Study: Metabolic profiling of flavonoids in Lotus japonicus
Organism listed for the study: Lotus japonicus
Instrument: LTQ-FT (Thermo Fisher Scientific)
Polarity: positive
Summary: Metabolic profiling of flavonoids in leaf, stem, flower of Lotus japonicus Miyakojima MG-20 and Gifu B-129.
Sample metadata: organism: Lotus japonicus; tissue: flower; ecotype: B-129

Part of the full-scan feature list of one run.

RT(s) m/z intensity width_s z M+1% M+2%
789 496.1258 2.1e5 11 1 17 4
791 398.2039 3.1e5 9 1 15 -
805 378.0366 4.3e5 430 1 16 2
815 314.0923 1.9e5 8 1 2 -
819 314.0923 1.7e5 9 2 22 -
820 294.2651 1.8e5 13 1 16 -
821 271.1890 1.7e5 13 - - -
828 380.3021 1.1e6 13 1 20 2
828 338.2551 3.6e5 13 1 15 -
834 384.2245 2.2e5 9 1 16 -
839 314.0922 6.6e5 7 2 23 -
840 627.1780 4.1e5 8 1 21 8
842 271.1890 2.1e5 12 - - -
842 294.2650 2.1e5 13 1 15 -
846 432.1884 2.2e5 8 1 19 18
846 434.2038 1.2e6 7 1 19 1
846 275.1112 1.8e5 5 1 10 -
852 266.2335 1.7e5 21 1 15 -
856 649.2218 2.5e5 16 1 26 -
857 294.2650 2.4e5 21 - - -
867 268.1044 6.8e6 8 1 7 -
867 516.3044 2.4e5 8 1 26 -
875 649.2216 3.1e5 8 1 25 5
876 294.2649 2.3e5 6 - - -
878 271.1889 2.5e5 9 1 14 -
882 294.2648 2.2e5 4 - - -
883 271.1889 2.2e5 5 - - -
892 294.2649 2.3e5 13 - - -
894 266.2336 1.7e5 32 1 14 -
904 294.2650 2.4e5 9 - - -
908 275.1112 1.8e5 8 1 10 -
908 505.2512 2.2e5 7 1 20 -
911 447.1611 3.5e5 11 2 34 -
914 321.0998 2.0e6 8 2 22 -
914 322.0981 1.8e5 6 2 22 -
915 641.1930 1.2e6 7 1 22 9
917 284.0999 4.6e5 7 1 10 -
927 271.1889 2.8e5 50 - - -
927 294.2649 2.4e5 22 1 18 -
935 294.2650 2.7e5 4 - - -
